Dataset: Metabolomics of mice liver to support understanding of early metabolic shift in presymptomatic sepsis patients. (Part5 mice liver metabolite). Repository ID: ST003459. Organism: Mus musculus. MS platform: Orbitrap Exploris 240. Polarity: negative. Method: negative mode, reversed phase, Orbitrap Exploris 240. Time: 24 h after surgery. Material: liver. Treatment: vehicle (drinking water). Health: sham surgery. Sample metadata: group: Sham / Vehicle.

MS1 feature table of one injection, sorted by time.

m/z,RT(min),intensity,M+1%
369.986,8.11,8.9e4,-
404.114,8.11,4.8e4,-
336.007,8.11,4.1e4,-
227.165,8.12,1.3e5,-
346.054,8.12,8.8e4,-
336.025,8.12,7.4e4,-
394.085,8.12,6.5e4,-
624.755,8.12,4.1e4,-
690.749,8.12,4.0e4,-
130.984,8.12,3.6e4,-
411.306,8.13,1.2e5,-
457.311,8.13,6.8e4,-
622.761,8.13,5.8e4,-
478.777,8.13,5.0e4,-
320.834,8.13,3.3e4,-
223.901,8.14,8.5e4,-
536.805,8.14,5.7e4,-
586.818,8.14,4.6e4,-
756.740,8.14,3.8e4,-
324.908,8.14,3.4e4,-
288.937,8.14,3.3e4,-
624.707,8.16,3.8e4,-
666.840,8.16,3.5e4,-
404.846,8.17,1.7e5,-
496.790,8.17,3.5e4,-
476.830,8.18,5.1e4,-
221.842,8.18,3.4e4,-
262.858,8.18,3.3e4,-
186.904,8.19,1.1e5,-
141.913,8.19,3.5e4,-
213.873,8.20,7.9e4,-
163.897,8.20,7.9e4,-
656.715,8.20,7.2e4,-
324.881,8.20,4.9e4,-
274.859,8.20,4.7e4,-
486.786,8.20,4.3e4,-
860.678,8.20,4.1e4,-
147.939,8.20,3.5e4,-
598.780,8.20,3.3e4,-
618.764,8.21,2.0e5,-
102.934,8.21,7.1e4,-
209.923,8.21,6.1e4,-
207.976,8.21,5.7e4,-
465.787,8.21,5.4e4,-
766.696,8.21,4.2e4,-
357.922,8.21,3.7e4,-
256.921,8.21,3.5e4,-
312.851,8.22,8.7e4,-
146.931,8.22,6.0e4,-
242.083,8.22,5.3e4,-
437.221,8.22,4.4e4,-
295.138,8.22,4.2e4,-
541.824,8.22,4.2e4,-
464.880,8.22,3.7e4,-
305.860,8.23,5.1e4,-
505.801,8.23,4.1e4,-
266.896,8.23,3.4e4,-
159.008,8.23,3.3e4,-
592.836,8.24,8.4e4,-
189.858,8.24,6.6e4,-
524.775,8.24,4.3e4,-
611.718,8.24,3.6e4,-
180.906,8.25,7.5e4,-
576.862,8.25,4.6e4,-
223.901,8.27,1.1e5,-
488.828,8.27,7.6e4,-
556.816,8.27,4.2e4,-
470.979,8.28,1.5e5,-
456.006,8.28,1.2e5,-
524.849,8.28,1.0e5,-
525.989,8.28,7.0e4,-
444.022,8.28,6.2e4,-
214.926,8.28,3.4e4,-
748.724,8.28,3.3e4,-
342.854,8.28,3.3e4,-
411.881,8.29,6.0e4,-
172.909,8.29,4.3e4,-
348.839,8.29,3.7e4,-
119.033,8.29,3.3e4,-
325.833,8.30,6.4e4,-
175.910,8.30,5.4e4,-
263.866,8.30,3.9e4,-
256.867,8.30,3.5e4,-
446.906,8.31,6.1e4,-
207.931,8.31,5.0e4,-
184.890,8.31,3.5e4,-
180.919,8.31,3.3e4,-
102.957,8.31,3.3e4,-
150.877,8.32,1.2e5,-
155.897,8.32,5.2e4,-
657.749,8.32,4.6e4,-
468.816,8.32,3.3e4,-
183.848,8.33,2.0e5,-
123.902,8.33,2.0e5,-
102.934,8.33,6.8e4,-
204.897,8.33,4.1e4,-
386.860,8.33,3.7e4,-
136.984,8.33,3.7e4,-
205.014,8.34,7.9e4,-
316.801,8.34,7.6e4,-
